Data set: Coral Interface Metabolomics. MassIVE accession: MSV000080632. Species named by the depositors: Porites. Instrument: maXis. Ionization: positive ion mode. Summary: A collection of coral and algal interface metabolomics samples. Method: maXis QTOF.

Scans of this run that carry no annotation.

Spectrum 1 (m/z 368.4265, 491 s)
95.0894 15
117.0708 13
139.1794 19
161.1309 10
164.9304 10
165.0529 16
195.0278 13
212.1033 13
213.1177 9
218.1646 9
225.0712 10
225.9011 10
233.0798 12
241.1574 11
247.9119 12
269.0253 13
272.6959 14
299.2343 9
301.2182 9
325.3355 12
326.0135 13
368.4286 100

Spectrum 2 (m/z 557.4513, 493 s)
281.1306 4
285.0116 5
301.2127 100
302.2151 35
369.3259 7

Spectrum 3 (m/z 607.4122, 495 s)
140.0697 16
155.0256 15
159.0560 10
189.0942 14
196.0425 14
202.0580 10
215.1861 10
237.9670 12
244.1331 12
277.1322 12
309.2719 10
337.0926 12
502.8070 11
505.2705 11
515.3499 10
516.3854 10
564.3705 10
604.3120 15
604.5035 10
605.4048 15
605.4334 28
607.4115 100

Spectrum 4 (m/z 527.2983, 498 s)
77.0420 13
133.0839 14
151.1546 13
152.0381 13
155.0085 13
161.0907 13
167.1154 14
171.0832 15
203.1844 14
253.0782 12
278.0831 16
310.0909 12
346.3640 12
429.3810 12
451.2825 12
456.2263 13
468.3016 12
471.2787 12
498.2537 14
499.3015 12
524.3395 11
527.2981 100

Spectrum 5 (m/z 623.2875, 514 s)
126.0997 18
148.0906 14
167.0534 14
189.0886 14
205.0896 13
206.1500 18
459.2126 18
463.3220 14
479.3166 14
486.2481 17
491.2932 18
504.2085 15
513.3809 14
535.2703 20
545.2585 100
546.2624 21
564.2878 18
574.2559 19
605.2747 61
606.2753 48
607.0833 15
623.2906 67

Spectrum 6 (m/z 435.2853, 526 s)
86.0366 46
105.0710 41
113.0008 95
130.9810 31
139.0129 35
147.0788 42
149.0938 27
169.0254 100
180.1038 30
186.2148 40
191.0754 26
192.0824 38
197.1314 39
241.0122 34
270.3145 28
319.1905 34
334.1353 25
357.6820 28
399.3289 33
401.2617 25
417.1849 36
435.2835 42

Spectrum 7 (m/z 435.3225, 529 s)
54.0692 38
105.0691 40
113.0000 100
131.0880 38
167.0433 28
167.1049 38
169.0272 31
173.0804 40
180.0959 31
182.8890 28
196.0258 27
232.0704 33
239.1121 30
240.1614 24
255.1597 25
286.9667 25
290.0291 34
301.2080 25
350.1807 24
376.2329 28
430.4438 41
433.1825 26

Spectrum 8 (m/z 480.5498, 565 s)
92.9613 7
121.1009 10
125.0304 7
169.0442 11
184.8886 7
185.1159 8
195.0608 6
220.0268 9
224.0641 7
225.0441 8
228.2671 9
244.8410 7
249.1180 8
275.1365 7
283.1737 10
287.0807 7
311.1795 7
337.1034 17
391.3291 7
449.2816 7
477.3033 7
480.5515 100

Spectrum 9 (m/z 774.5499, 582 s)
120.9830 10
134.9971 9
138.0887 10
195.9728 9
201.0898 10
205.0812 9
206.9082 11
211.0999 10
235.1297 9
243.0750 11
257.1353 10
305.1779 10
337.1037 9
358.7771 11
358.9654 9
372.9625 10
439.0771 9
456.2189 10
512.8543 10
591.7148 10
719.5997 10
774.5463 100

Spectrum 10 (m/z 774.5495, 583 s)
101.9586 6
157.8199 5
177.1602 5
256.1195 5
256.8262 5
288.8723 6
299.2412 6
305.1016 7
341.0823 5
343.7786 5
370.0851 5
377.3015 5
445.2424 6
466.0065 5
500.3672 5
556.8633 6
595.4926 5
613.4379 5
645.4932 5
674.8748 5
730.7661 5
774.5482 100

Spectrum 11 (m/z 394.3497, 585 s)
58.0030 13
120.1428 15
133.1100 11
134.0978 40
134.1164 23
144.0929 11
168.0416 11
173.0961 14
173.1328 10
199.1273 10
202.9944 14
209.1407 12
214.1115 10
255.0550 10
268.1823 12
272.7420 14
295.1159 11
310.1816 11
319.1661 10
322.2501 19
369.2675 13
394.3473 100

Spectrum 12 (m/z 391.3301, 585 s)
82.9471 42
95.0875 39
117.1118 28
119.0884 39
134.0980 100
135.0088 30
135.0846 32
148.0981 27
149.0254 55
165.1169 33
173.0621 27
177.1252 35
179.1468 33
189.1270 28
205.1582 27
212.1468 30
237.0970 27
237.1613 26
249.1750 31
252.1333 27
253.1981 27
389.2533 94

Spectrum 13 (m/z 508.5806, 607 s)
87.9740 8
189.0149 8
203.0645 8
206.8935 8
222.9702 8
229.2832 10
235.8460 9
235.9956 9
255.0002 8
270.3205 8
284.8115 12
301.1036 9
306.1746 8
335.1783 10
337.8914 9
343.1588 8
343.2251 9
358.1364 9
490.3101 9
506.3062 8
506.3543 9
508.5795 100

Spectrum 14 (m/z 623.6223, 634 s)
105.0059 7
133.0825 8
162.9986 6
166.0608 7
190.0165 8
197.0764 9
198.8608 8
215.0665 7
216.9246 14
237.1520 7
292.2812 7
305.1711 9
314.8023 7
316.1935 9
334.1902 8
337.1053 10
341.3579 7
371.2640 7
399.2737 7
451.3526 7
558.4842 100
559.4905 24

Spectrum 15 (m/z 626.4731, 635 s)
80.9496 8
137.0604 9
195.1206 9
197.0762 8
199.9806 9
209.1087 7
212.1002 8
222.1402 7
233.1555 8
280.2645 8
349.1841 8
371.2559 13
372.2579 8
377.9463 8
393.2389 8
405.2295 10
407.1725 7
460.5169 8
482.8087 7
558.4875 100
559.4852 22
560.4940 22

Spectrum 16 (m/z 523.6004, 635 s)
62.0559 6
133.0892 8
138.0676 6
163.0415 8
171.1426 7
179.1079 7
195.1026 7
197.0734 7
207.0671 7
209.1490 8
216.9653 7
221.1191 11
223.1279 8
263.2528 8
270.3133 13
326.3040 7
327.7275 7
337.1871 7
387.2349 7
454.2232 7
455.2468 7
523.6024 100

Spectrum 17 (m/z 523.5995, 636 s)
45.0081 9
90.1274 13
109.0775 10
123.0422 8
131.0717 8
137.0601 17
148.0733 8
193.0889 10
209.0767 8
219.1046 9
249.0016 9
270.3147 16
300.2832 8
305.2187 8
321.0927 9
337.1682 9
337.2850 9
341.3274 8
357.1441 8
361.1861 9
393.3445 9
523.6004 100

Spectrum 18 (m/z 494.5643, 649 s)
119.0860 13
121.0091 17
132.0729 12
135.0016 13
158.9680 15
175.0339 12
189.0229 20
193.0920 20
233.0243 15
242.2759 12
244.0924 12
265.0750 15
270.3217 16
279.1574 13
287.1516 13
300.9834 12
307.1532 18
327.1915 14
335.0187 13
383.1851 13
401.0824 12
494.5641 100

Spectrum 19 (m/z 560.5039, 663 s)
87.0446 15
127.0751 16
161.0201 13
162.0585 14
203.9160 12
220.9602 13
227.9496 15
232.0616 13
246.7899 18
249.1596 12
254.8299 15
264.8556 14
272.9688 14
304.1513 16
319.0492 12
321.1724 14
346.1198 13
367.0517 15
373.2011 14
411.2146 16
502.2505 16
560.5081 100

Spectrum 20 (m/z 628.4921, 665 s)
87.9801 12
104.0125 13
123.0407 15
177.1872 16
180.9885 13
184.0715 14
199.0351 14
208.8912 31
216.9309 14
238.1240 12
268.9999 14
271.7881 14
280.2655 16
315.1671 13
325.8566 15
331.1346 12
355.0790 13
369.0620 13
509.0904 13
560.5043 100
561.4985 18
562.5067 25

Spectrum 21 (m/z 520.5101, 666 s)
85.1081 27
90.9751 18
104.0122 20
132.9879 17
158.9658 17
175.0395 19
183.0692 18
203.1105 23
209.0803 21
221.0427 25
239.0937 19
244.9352 18
252.2699 35
253.2677 20
264.2731 100
270.3409 17
283.3047 17
284.2926 19
414.1701 19
461.4180 20
470.8899 17
504.7211 21

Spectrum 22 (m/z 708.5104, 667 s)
135.0060 7
163.9969 6
216.9244 7
233.0210 6
239.0899 7
249.1397 6
274.8791 6
286.1347 6
494.9736 7
495.2635 50
496.2653 23
496.3676 7
523.1772 6
551.3268 100
552.3301 36
607.3908 52
608.4011 34
663.4490 56
663.5121 7
664.4609 42
665.4509 8
665.4970 6

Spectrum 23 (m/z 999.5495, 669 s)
96.9221 7
198.8661 7
256.9916 7
269.1424 9
281.1170 7
290.1065 6
293.1140 7
336.1180 8
337.1056 100
338.1078 12
338.1660 7
339.1120 7
341.1586 11
341.1921 11
357.0506 9
361.8670 7
397.1906 7
465.3669 7
685.4346 24
686.4419 10
787.9980 7
804.1053 6

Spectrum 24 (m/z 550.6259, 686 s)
104.0118 19
147.0109 12
147.9356 15
162.9975 11
177.1147 13
190.0158 11
204.9895 12
218.9162 14
219.9262 10
230.0934 13
236.1054 15
256.2682 12
256.8222 12
295.3126 12
298.3428 24
319.2963 12
347.0692 11
366.3725 11
437.1826 13
453.2206 13
493.1220 12
550.6265 100

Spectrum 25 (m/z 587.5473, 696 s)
101.0603 18
102.9284 13
138.9106 18
176.0613 13
195.1168 13
195.9006 17
204.9191 14
206.8946 14
208.8963 13
216.9314 23
231.0903 13
254.8264 12
270.1383 12
284.2054 12
304.9454 13
337.1057 15
384.8529 14
432.1406 14
448.2635 13
459.2770 15
486.2704 15
587.5461 100

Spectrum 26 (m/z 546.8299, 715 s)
82.9454 32
92.9827 30
144.1170 27
151.0154 37
158.9635 24
181.0847 27
195.2088 25
205.8966 26
208.0816 25
216.9226 100
218.9292 24
219.9274 30
227.0054 24
256.9415 24
260.9494 24
272.8869 24
278.1529 33
283.8351 26
353.1374 24
420.0208 24
437.1101 25
544.3953 25

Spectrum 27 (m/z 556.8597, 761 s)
90.9779 52
109.0735 61
133.0887 64
147.0138 54
158.9627 83
162.0479 56
164.0710 49
169.0891 57
189.0173 50
191.1138 62
195.1247 47
208.8931 56
215.1302 64
216.9175 60
226.9514 100
266.9000 65
267.0592 51
271.1254 56
296.9105 49
298.2787 49
481.6996 62
510.3268 63

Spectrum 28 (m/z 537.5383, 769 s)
80.9482 25
82.9474 28
89.1119 13
123.1203 11
135.0000 12
147.0135 20
159.0391 12
206.8969 12
208.8914 13
226.9514 12
227.0388 13
239.0055 12
256.8241 12
262.0912 12
282.2792 100
283.2842 18
292.2416 14
293.1700 14
299.3072 29
341.2049 13
377.1603 11
422.0162 12

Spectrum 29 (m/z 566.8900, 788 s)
90.9784 44
92.9788 13
142.1240 11
158.9641 49
174.9475 14
190.9329 21
216.9218 11
218.9174 13
226.9524 100
228.9470 12
229.1395 15
254.8234 11
280.9377 16
310.3092 17
311.2925 13
312.8622 12
331.0725 13
357.1566 12
370.9694 13
374.8233 12
558.2438 12
559.1930 12

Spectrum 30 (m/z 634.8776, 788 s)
90.9779 28
91.9790 13
94.0283 17
158.9639 24
162.9987 11
200.9520 11
217.9183 11
226.9521 100
232.0676 14
232.8920 14
234.0796 12
283.2748 15
295.1158 13
302.2164 10
305.1922 13
319.1627 11
362.9244 19
363.8065 10
372.9399 14
422.8728 13
430.9098 11
507.8837 11

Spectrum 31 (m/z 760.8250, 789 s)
90.9790 12
135.0019 13
147.0067 12
149.9569 17
158.9683 12
216.9240 30
216.9595 15
218.9213 18
224.0230 13
226.9518 100
227.9544 12
294.9348 13
295.0987 17
296.9455 16
354.6927 15
362.9242 16
369.0766 14
371.9387 13
420.8867 24
422.8866 20
430.9120 16
572.9364 15
